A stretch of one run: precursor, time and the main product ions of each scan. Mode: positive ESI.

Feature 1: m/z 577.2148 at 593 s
top, over 70% at m/z 577.2130.
low, up to 10% at m/z 98.0956; 276.0978; 294.1111; 295.1296; 305.1091; 320.1284; 407.1338; 421.1326; 433.1467; 434.1487; 447.1482; 448.1537; 449.1793; 474.1683; 548.1833; 560.1750; 561.2023; 562.2092; 574.3677; 575.1964; 575.3674.

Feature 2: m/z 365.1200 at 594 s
top, over 70% at m/z 365.1225.
mid, 10 to 30% at m/z 363.1681.
low, up to 10% at m/z 123.0839; 128.0570; 130.0613; 132.0380; 133.0191; 204.0722; 206.1534; 263.1333; 267.0918; 292.1057; 295.1205; 299.1012; 303.1813; 306.0974; 338.1980; 345.1001; 346.2288; 347.0888; 349.0645; 349.1570.

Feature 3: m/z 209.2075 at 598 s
top, over 70% at m/z 127.1209.
mid, 10 to 30% at m/z 115.0500.
low, up to 10% at m/z 98.0572; 105.0633; 107.0568; 109.0965; 114.0900; 121.0717; 122.0930; 123.0811; 128.0589; 128.1229; 138.1266; 149.1025; 183.1476.

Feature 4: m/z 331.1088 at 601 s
top, over 70% at m/z 331.1082.
high, 30 to 70% at m/z 130.0641.
mid, 10 to 30% at m/z 158.0610.
low, up to 10% at m/z 103.0546; 115.0550; 116.0493; 117.0563; 131.0684; 159.0605.

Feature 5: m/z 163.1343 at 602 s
top, over 70% at m/z 105.0687.
mid, 10 to 30% at m/z 91.0553; 92.0557; 103.0564; 106.0612; 120.0480.
low, up to 10% at m/z 115.0446; 134.0939.

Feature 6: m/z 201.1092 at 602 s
top, over 70% at m/z 95.0568; 107.0497.
high, 30 to 70% at m/z 115.0550; 131.0507.
mid, 10 to 30% at m/z 91.0451; 94.0511; 98.0564; 102.0411; 103.0523; 108.0435; 119.0447; 120.0375; 128.0590; 129.0523; 132.0621; 134.0573; 143.0767; 144.0463.
low, up to 10% at m/z 93.0407; 101.0642; 118.0521; 130.0887.

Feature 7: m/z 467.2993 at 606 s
top, over 70% at m/z 465.2145.
high, 30 to 70% at m/z 120.0786; 121.0488; 257.0908; 270.0995; 273.1106; 280.0923; 287.1114; 290.1147; 301.1213; 303.1329; 318.1879; 319.0903; 323.1099; 326.1407; 360.1093; 377.1181; 385.1492; 420.1414; 447.1935; 448.1974; 451.2348.

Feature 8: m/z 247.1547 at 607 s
top, over 70% at m/z 120.0799.
high, 30 to 70% at m/z 103.0521.
mid, 10 to 30% at m/z 113.0346.
low, up to 10% at m/z 91.0499; 100.0728; 104.0565; 105.0682; 115.0539; 117.0627; 118.0630; 119.0681; 121.0825; 174.1297.

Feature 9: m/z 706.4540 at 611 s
top, over 70% at m/z 706.4503.
low, up to 10% at m/z 98.0950; 704.4363.

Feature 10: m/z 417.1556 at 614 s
top, over 70% at m/z 415.3379.
high, 30 to 70% at m/z 366.0706.
mid, 10 to 30% at m/z 108.0597; 130.0751; 158.0902; 254.0989; 265.0971; 275.0884; 279.0725; 307.1026; 312.1174; 330.1157; 332.0323; 344.1487; 373.1021; 374.1107; 376.0128; 387.1456; 400.1030; 402.1420; 414.3057; 415.1873.

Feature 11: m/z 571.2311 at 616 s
top, over 70% at m/z 286.1195.
high, 30 to 70% at m/z 111.0548.
mid, 10 to 30% at m/z 287.1241.
low, up to 10% at m/z 99.0513; 112.0553; 130.0629; 142.0681; 160.0721; 188.0695; 284.1143; 285.1635; 288.1163; 289.1402; 308.0876; 331.1161; 332.1163; 569.2236.

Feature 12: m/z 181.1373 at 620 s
top, over 70% at m/z 109.0701.
high, 30 to 70% at m/z 138.0719; 139.0922.
mid, 10 to 30% at m/z 93.0463; 95.0555; 103.0438; 110.0820; 111.0648; 119.0630; 141.0683; 181.1387.
low, up to 10% at m/z 94.0700; 96.0617; 108.0636; 113.0437; 121.0616; 123.0525; 124.0365; 125.0954; 133.0898; 136.0861; 137.0600.

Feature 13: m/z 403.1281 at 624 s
top, over 70% at m/z 385.1191.
mid, 10 to 30% at m/z 386.1234; 403.1335.
low, up to 10% at m/z 130.0662; 273.0546; 315.1005; 317.0679; 318.0659; 324.1062; 328.0887; 339.1067; 340.1182; 342.1125; 355.1123; 357.1229; 358.1278; 387.1238; 401.1188.

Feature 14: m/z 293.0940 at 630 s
top, over 70% at m/z 293.0952.
mid, 10 to 30% at m/z 129.0562.
low, up to 10% at m/z 102.0453; 103.0445; 105.0600; 108.0388; 117.0545; 118.0627; 127.0720; 128.0480; 130.0627; 133.0498; 134.0574; 137.0415; 146.0704; 161.0856; 258.1243; 265.1211; 273.0978; 274.0750; 275.0840; 291.1044.

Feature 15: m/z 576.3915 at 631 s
top, over 70% at m/z 333.1232; 576.3900.
mid, 10 to 30% at m/z 334.1265.
low, up to 10% at m/z 130.0655; 158.0566; 159.0688; 405.0552; 558.3795.

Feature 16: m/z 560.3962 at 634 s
top, over 70% at m/z 560.3963.
mid, 10 to 30% at m/z 98.0935.
low, up to 10% at m/z 99.0963; 126.1255; 366.3142; 380.3343; 398.3434; 399.3448.

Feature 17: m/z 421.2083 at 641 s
top, over 70% at m/z 378.1537.
mid, 10 to 30% at m/z 379.1587; 421.2111.
low, up to 10% at m/z 243.0914; 377.1129; 380.1453; 419.1540.

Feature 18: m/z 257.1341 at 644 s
top, over 70% at m/z 91.0486; 110.0464.
high, 30 to 70% at m/z 95.0940; 102.0459; 103.0620; 105.0631; 109.1058; 127.0362; 129.9970; 138.0809; 154.0678; 157.0600; 174.1052; 255.1678.
mid, 10 to 30% at m/z 94.0556; 123.0518; 126.0867; 128.0585; 129.0636; 130.0679; 137.0729; 255.0685.

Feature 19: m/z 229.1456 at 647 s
top, over 70% at m/z 91.0508; 92.0415; 103.0514.
high, 30 to 70% at m/z 108.0609; 115.0447; 116.0522; 117.0642; 129.0677; 130.0699; 144.0839; 146.0535; 147.0892.
mid, 10 to 30% at m/z 101.0458; 104.0495; 114.9718.
low, up to 10% at m/z 129.0006.

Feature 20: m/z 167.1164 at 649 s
top, over 70% at m/z 109.0769.
high, 30 to 70% at m/z 95.0570; 123.0102; 138.0714.
mid, 10 to 30% at m/z 91.0540; 93.0473; 94.0619; 96.0465; 98.0936; 104.0439; 107.0799; 111.0633; 120.0491; 121.0778; 125.0722; 134.0846; 136.0137; 139.0381; 140.0350; 152.1017.
low, up to 10% at m/z 95.9985; 108.0358.

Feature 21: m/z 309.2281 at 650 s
top, over 70% at m/z 307.2069.
high, 30 to 70% at m/z 120.0726; 264.0768; 289.2010; 290.2062.
mid, 10 to 30% at m/z 94.0563; 103.0482; 107.0656; 109.0668; 110.0558; 129.0571; 130.0611; 265.0890; 274.1053; 283.1223; 289.1087; 290.0955; 291.1995; 292.0966; 292.2238; 293.0723; 304.7559.

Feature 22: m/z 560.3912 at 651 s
top, over 70% at m/z 560.3956.
mid, 10 to 30% at m/z 98.0937.
low, up to 10% at m/z 99.0961; 126.1265; 366.3162; 380.3319; 398.3425; 399.3427; 558.3797.

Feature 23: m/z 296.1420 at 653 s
top, over 70% at m/z 130.0633.
high, 30 to 70% at m/z 105.0369; 115.0556.
mid, 10 to 30% at m/z 96.0783; 103.0638; 104.0423; 111.0423; 136.0559; 277.0772; 280.0636; 294.1022.
low, up to 10% at m/z 94.0323; 112.0409; 116.0731; 118.0589; 122.0308; 125.0697; 157.0552; 223.1589; 267.1329; 279.0865; 287.1207.

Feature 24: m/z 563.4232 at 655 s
top, over 70% at m/z 560.3947; 561.3984.
mid, 10 to 30% at m/z 98.0931.
low, up to 10% at m/z 99.0964; 398.3406; 399.3438; 400.3561.

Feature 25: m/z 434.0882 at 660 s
top, over 70% at m/z 434.0870.
mid, 10 to 30% at m/z 297.0414; 416.0841.
low, up to 10% at m/z 105.0334; 107.0506; 120.0461; 131.0699; 260.0733; 263.0644; 274.0922; 288.0634; 296.1245; 298.0560; 304.0735; 306.0832; 319.0978; 370.0776; 388.1509; 389.1254; 417.0919; 432.1868; 432.3377.

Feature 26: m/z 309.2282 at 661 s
top, over 70% at m/z 307.1193.
high, 30 to 70% at m/z 307.2284.
mid, 10 to 30% at m/z 290.0904; 292.2233.
low, up to 10% at m/z 91.0460; 103.0514; 107.0738; 121.0799; 122.0647; 134.0722; 248.0992; 264.1059; 266.0968; 273.1065; 274.0723; 275.0962; 276.0994; 290.2049; 291.1880; 292.1039; 293.2273; 301.1622.

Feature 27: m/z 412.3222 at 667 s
top, over 70% at m/z 412.3215.
low, up to 10% at m/z 98.0932; 126.1260; 133.1014; 353.2724; 380.2974; 396.2962; 397.2922; 410.3094.

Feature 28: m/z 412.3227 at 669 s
top, over 70% at m/z 412.3226.
mid, 10 to 30% at m/z 98.0938.
low, up to 10% at m/z 99.0979; 105.0682; 107.0815; 126.1262; 133.1020; 353.2744; 380.2932; 394.3162; 396.2971; 397.3016; 410.2943.

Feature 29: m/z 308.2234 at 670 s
top, over 70% at m/z 308.2238.
mid, 10 to 30% at m/z 122.0603; 136.0753; 290.2119.
low, up to 10% at m/z 94.0623; 95.0669; 123.0666; 124.0667; 135.0658; 137.0837; 150.0942; 262.2184; 274.0855; 291.2166; 292.2267; 306.1129.

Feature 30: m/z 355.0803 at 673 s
top, over 70% at m/z 353.1581; 355.0848.
high, 30 to 70% at m/z 119.0489; 158.0614; 245.0299; 273.1034; 291.1133; 308.0966; 310.1200; 311.1262; 337.1244; 339.0850.
mid, 10 to 30% at m/z 121.0710; 131.0536; 138.0902; 283.1242; 288.1927; 294.0916; 297.1771; 319.0949; 337.2713; 338.1638.

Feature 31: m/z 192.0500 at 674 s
top, over 70% at m/z 107.0511.
mid, 10 to 30% at m/z 103.0553; 108.0744; 117.0546; 119.0567; 123.0223; 129.0787; 130.0756; 131.0674; 133.0125.
low, up to 10% at m/z 89.0284; 95.0536; 96.0670; 104.0418; 106.9644; 121.0801; 128.0508; 135.0798; 137.0026; 146.0560; 147.0402; 172.0682.

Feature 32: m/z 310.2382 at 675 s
top, over 70% at m/z 310.2386.
high, 30 to 70% at m/z 292.2274; 308.2237.
low, up to 10% at m/z 94.0614; 96.0837; 107.0773; 108.0767; 117.0672; 122.0607; 123.0666; 124.0710; 136.0744; 290.2065; 291.2177; 293.2289; 294.2304.

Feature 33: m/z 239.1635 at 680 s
top, over 70% at m/z 154.0732.
high, 30 to 70% at m/z 103.0508; 108.0684; 115.0629; 120.0571; 124.1105; 130.0707; 181.0750; 182.0891.
mid, 10 to 30% at m/z 93.0362; 121.0773; 122.0538; 133.0730; 134.0043; 139.0490; 145.0941; 146.0784; 155.0741; 159.0655; 168.0712; 180.0761; 193.0670.

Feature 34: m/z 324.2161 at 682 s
top, over 70% at m/z 324.2161.
mid, 10 to 30% at m/z 110.0643; 138.0529.
low, up to 10% at m/z 97.0578; 105.0432; 107.0625; 115.0660; 116.0538; 139.0582; 152.0741; 262.0960; 273.1800; 278.1927; 279.1284; 280.1183; 290.0750; 291.0977; 292.0730; 306.0659; 306.2090; 307.1974; 322.1656.

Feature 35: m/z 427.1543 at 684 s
top, over 70% at m/z 298.0978.
high, 30 to 70% at m/z 136.0635.
mid, 10 to 30% at m/z 130.0642; 299.0939; 427.1575.
low, up to 10% at m/z 103.0509; 137.0651; 265.1128; 300.0996; 310.0999; 425.1553.

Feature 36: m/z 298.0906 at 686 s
top, over 70% at m/z 130.0632; 281.1065; 282.1039.
high, 30 to 70% at m/z 128.0486; 136.0648; 142.0533; 270.1097; 280.1638; 296.1246; 296.2124.
mid, 10 to 30% at m/z 105.0583; 109.0510; 126.0539; 132.0392; 144.0829; 161.9561; 170.0769; 182.1113; 253.1198; 265.1021; 285.1426; 294.1000.

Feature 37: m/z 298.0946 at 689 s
top, over 70% at m/z 130.0667; 296.1589.
high, 30 to 70% at m/z 94.0616; 96.0441; 103.0466; 104.0456; 107.0592; 112.0337; 116.0527; 137.0525; 138.0907; 143.0762; 146.0754; 166.1160; 169.0798; 253.2201; 272.2073; 283.1256; 285.1457.
mid, 10 to 30% at m/z 117.0569; 161.1510; 281.1330.

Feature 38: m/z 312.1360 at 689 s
top, over 70% at m/z 295.1114; 312.1358.
high, 30 to 70% at m/z 264.1041.
mid, 10 to 30% at m/z 129.0687; 130.0670; 265.0993; 296.1096.
low, up to 10% at m/z 103.0509; 106.0575; 115.0528; 117.0660; 118.0627; 124.0780; 131.0620; 144.0761; 146.0591; 156.0741; 247.0954; 267.1157; 294.1090; 297.1126; 310.2292.

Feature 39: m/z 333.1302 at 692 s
top, over 70% at m/z 333.1314.
mid, 10 to 30% at m/z 127.1204; 288.0734.
low, up to 10% at m/z 93.0512; 105.0373; 115.0507; 130.0599; 256.1495; 269.1234; 270.1247; 274.0951; 285.0969; 287.0825; 289.0848; 290.0848; 304.1772; 313.1050; 315.1028; 316.1725; 317.1702; 318.1850; 331.1411.

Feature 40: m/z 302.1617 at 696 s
top, over 70% at m/z 302.1604.
high, 30 to 70% at m/z 268.0988.
mid, 10 to 30% at m/z 269.0966.
low, up to 10% at m/z 95.0167; 95.0740; 99.0052; 100.0263; 101.0347; 111.0536; 115.0497; 116.0493; 120.0939; 128.0488; 130.0618; 141.1363; 147.0664; 258.1357; 283.0901; 285.1576; 286.0364; 286.1609; 300.2209.

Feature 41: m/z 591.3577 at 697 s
top, over 70% at m/z 591.3503.
mid, 10 to 30% at m/z 334.1542; 573.3328.
low, up to 10% at m/z 130.0553; 273.1011; 290.1011; 295.1572; 308.1046; 309.1642; 314.0782; 321.1647; 324.1163; 343.1372; 344.1374; 349.0634; 367.1927; 384.2140; 474.1662; 574.3221; 575.3464; 589.1714; 589.3305.

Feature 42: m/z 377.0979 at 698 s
top, over 70% at m/z 314.0871; 331.0924; 375.1897.
high, 30 to 70% at m/z 105.0661; 132.0817; 231.0926; 258.1088; 277.1491; 280.1175; 286.0934; 305.1214; 311.1050; 329.1300; 332.1565; 334.1344; 341.0967; 346.1548; 350.1496; 359.0896; 359.1776; 360.0943.
mid, 10 to 30% at m/z 103.0428.

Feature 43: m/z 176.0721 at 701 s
top, over 70% at m/z 103.0608.
high, 30 to 70% at m/z 105.0405; 106.0620; 113.0269; 117.0591; 118.0659.
mid, 10 to 30% at m/z 129.9243; 133.1031.

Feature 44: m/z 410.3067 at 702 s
top, over 70% at m/z 410.3056.
mid, 10 to 30% at m/z 98.0938.
low, up to 10% at m/z 99.0955; 105.0653; 366.2725; 394.2763; 395.2823; 396.2909; 408.2832.

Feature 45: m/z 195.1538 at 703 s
top, over 70% at m/z 121.0731.
high, 30 to 70% at m/z 94.0595; 107.0605.
mid, 10 to 30% at m/z 93.0410; 95.0666; 98.0543; 103.0474; 104.0548; 108.0710; 115.0328; 117.0587; 117.1149; 118.0664; 119.0623; 120.0745; 122.0890; 123.0912; 125.0526; 130.0749; 134.0868; 136.1106; 153.1081.

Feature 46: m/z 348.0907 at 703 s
top, over 70% at m/z 126.0333; 330.0805.
high, 30 to 70% at m/z 99.0227; 103.0523.
mid, 10 to 30% at m/z 98.0002; 127.0475; 130.0603; 131.0686; 268.0902; 271.1291; 283.1299; 287.1193; 301.1404; 302.1300; 303.0988; 304.1219; 305.1060; 306.1044; 313.2135; 331.0763; 332.1068; 346.1888.

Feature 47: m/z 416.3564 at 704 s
top, over 70% at m/z 414.3377; 416.3504.
mid, 10 to 30% at m/z 98.0939.
low, up to 10% at m/z 382.3086.

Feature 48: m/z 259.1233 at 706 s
top, over 70% at m/z 259.1253.
mid, 10 to 30% at m/z 103.0500; 257.1083.
low, up to 10% at m/z 91.0452; 105.0423; 107.0495; 110.0523; 110.9942; 112.0185; 114.0933; 115.0572; 116.0457; 117.0852; 120.0734; 122.0523; 123.0413; 130.0614; 131.0740; 134.0768; 143.0755; 243.0987; 256.1016.

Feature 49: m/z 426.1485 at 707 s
top, over 70% at m/z 408.1388.
mid, 10 to 30% at m/z 295.1126; 341.0403; 409.1139; 424.1894.
low, up to 10% at m/z 285.0464; 297.0902; 311.0818; 313.0457; 323.0995; 337.1105; 348.1354; 349.1019; 351.0924; 352.1031; 362.1188; 380.1230; 381.1324; 382.1614; 407.1926; 408.2865; 410.1161.

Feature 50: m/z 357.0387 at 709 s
top, over 70% at m/z 311.0323.
mid, 10 to 30% at m/z 107.9996; 117.0561; 312.0367; 357.0392.
low, up to 10% at m/z 102.0299; 118.0673; 120.0439; 122.0048; 130.0660; 132.9986; 138.9666; 145.0519; 285.0527; 297.0170; 298.0211; 310.1385; 310.8597; 313.0296; 337.1269; 338.1729; 355.1594.

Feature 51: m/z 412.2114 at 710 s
top, over 70% at m/z 410.3056.
high, 30 to 70% at m/z 396.3252; 412.2108.
mid, 10 to 30% at m/z 98.0949.
low, up to 10% at m/z 130.0644; 143.0691; 150.1312; 152.1405; 394.2688; 395.2674; 397.3249; 410.1557.

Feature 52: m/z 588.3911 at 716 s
top, over 70% at m/z 588.3878.
mid, 10 to 30% at m/z 268.0996; 309.0893.
low, up to 10% at m/z 98.0935; 111.0420; 269.0974; 293.1724; 294.1780; 296.1480; 297.1533; 299.0733; 301.0958; 303.0983; 305.0917; 308.0959; 382.1510; 394.1153; 407.1320; 544.2693; 555.1180; 586.1996; 586.4037.

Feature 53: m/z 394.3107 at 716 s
top, over 70% at m/z 394.3113.
mid, 10 to 30% at m/z 98.0939; 379.2843; 380.2925.
low, up to 10% at m/z 107.0761; 137.0532; 145.0974; 284.1060; 325.2833; 329.0876; 334.1100; 336.2595; 337.2812; 342.0855; 351.3148; 366.3386; 375.1152; 377.0865; 378.2841; 381.3097; 392.1502; 392.2895.

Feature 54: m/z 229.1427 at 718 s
top, over 70% at m/z 107.0502.
high, 30 to 70% at m/z 121.0752; 122.0829.
mid, 10 to 30% at m/z 108.0583; 123.0892.
low, up to 10% at m/z 94.0636; 95.0589; 96.0644; 105.0339; 115.0569; 124.0900; 135.0890.

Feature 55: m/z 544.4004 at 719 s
top, over 70% at m/z 544.4017.
high, 30 to 70% at m/z 398.3417.
low, up to 10% at m/z 94.0584; 98.0943; 107.0817; 110.0681; 120.0774; 130.0656; 260.1160; 268.1026; 271.1234; 289.1375; 295.1407; 296.1275; 325.1336; 351.1090; 380.3400; 399.3460; 401.1836; 483.0966; 511.2005; 542.3185.

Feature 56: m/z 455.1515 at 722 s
top, over 70% at m/z 136.0613.
high, 30 to 70% at m/z 130.0634.
mid, 10 to 30% at m/z 283.1165; 292.1004; 295.1328; 319.1380; 320.0880; 321.0904; 322.1166; 453.1894.
low, up to 10% at m/z 108.0749; 120.1183; 137.0582; 293.0984; 310.1040; 317.1190; 328.2232; 361.1003; 385.1113; 436.1638; 437.1194; 439.1249.

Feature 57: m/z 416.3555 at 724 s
top, over 70% at m/z 416.3527.
high, 30 to 70% at m/z 414.3385.
low, up to 10% at m/z 98.0947; 99.0955; 105.0664; 130.0617; 302.0884; 330.1201; 358.1421; 372.1599; 382.3115; 398.1029; 414.1067; 414.2089.

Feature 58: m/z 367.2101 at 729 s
top, over 70% at m/z 367.2072.
mid, 10 to 30% at m/z 303.1200.
low, up to 10% at m/z 105.0312; 123.0626; 130.0675; 273.1064; 277.2080; 285.1995; 287.2063; 291.1024; 306.1306; 307.1225; 313.2260; 314.2044; 318.1303; 319.1107; 331.2042; 348.0933; 349.2148; 351.1186; 352.1439; 365.1849.

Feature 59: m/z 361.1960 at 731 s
top, over 70% at m/z 291.1949.
mid, 10 to 30% at m/z 105.0617; 303.1465; 309.2098; 318.1211; 319.1338; 327.2184; 331.1413; 359.1837.
low, up to 10% at m/z 99.0753; 113.0593; 119.0866; 145.0665; 273.1756; 278.0797; 282.0972; 292.2022; 296.1066; 316.1314; 332.1352; 333.1909; 346.1751.

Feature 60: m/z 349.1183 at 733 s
top, over 70% at m/z 303.1125.
mid, 10 to 30% at m/z 256.1022; 257.1092; 304.1252.
low, up to 10% at m/z 120.0767; 121.0682; 134.0607; 255.0882; 258.1068; 269.1018; 273.1110; 285.1016; 286.1133; 305.0928; 332.1681; 347.1077; 347.2173; 349.1141.

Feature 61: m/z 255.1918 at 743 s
top, over 70% at m/z 121.0643.
high, 30 to 70% at m/z 95.0425; 103.0515; 105.0679; 108.0784; 117.0669; 134.0935; 139.0549.
mid, 10 to 30% at m/z 91.0351; 92.0478; 94.0324; 102.0409; 107.0536; 116.0456; 119.0808; 135.0891; 137.0724; 140.0608; 151.0882; 166.1030; 168.0846; 253.1001.

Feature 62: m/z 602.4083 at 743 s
top, over 70% at m/z 602.4006.
mid, 10 to 30% at m/z 426.1797.
low, up to 10% at m/z 260.0987; 263.1732; 277.0880; 282.0727; 289.0922; 325.1127; 344.1253; 349.1156; 349.1874; 357.0630; 369.1455; 383.1528; 391.2222; 415.1136; 443.1664; 456.0799; 511.2266; 585.1279; 600.1935; 600.3931.

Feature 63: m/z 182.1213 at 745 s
top, over 70% at m/z 96.0755.
high, 30 to 70% at m/z 91.0440; 98.9903; 104.0756; 106.0727; 107.0705; 115.0602; 124.0914; 153.0344.
mid, 10 to 30% at m/z 94.0660; 103.0450; 110.0686; 111.0417; 137.0239; 143.0733; 162.0353.

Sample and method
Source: Bacteria (unidentified marine isolate)
Mass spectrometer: micrOTOF-Q II
Study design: Marine bacteria isolates were grown in A1 liquid medium and extracted with ethyl acetate for molecular networking. Isolates are annotated with insecticidal and cytotoxic activity and origin.
Sample: insecticidal activity class: C; medium: A1 liquid medium; material: bacterial culture extract; extract: ethyl acetate; setting: cnidarian-associated; method: C18 reverse phase, ESI positive, micrOTOF-Q II
Data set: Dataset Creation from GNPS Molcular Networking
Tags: Marine, Bacteria
MassIVE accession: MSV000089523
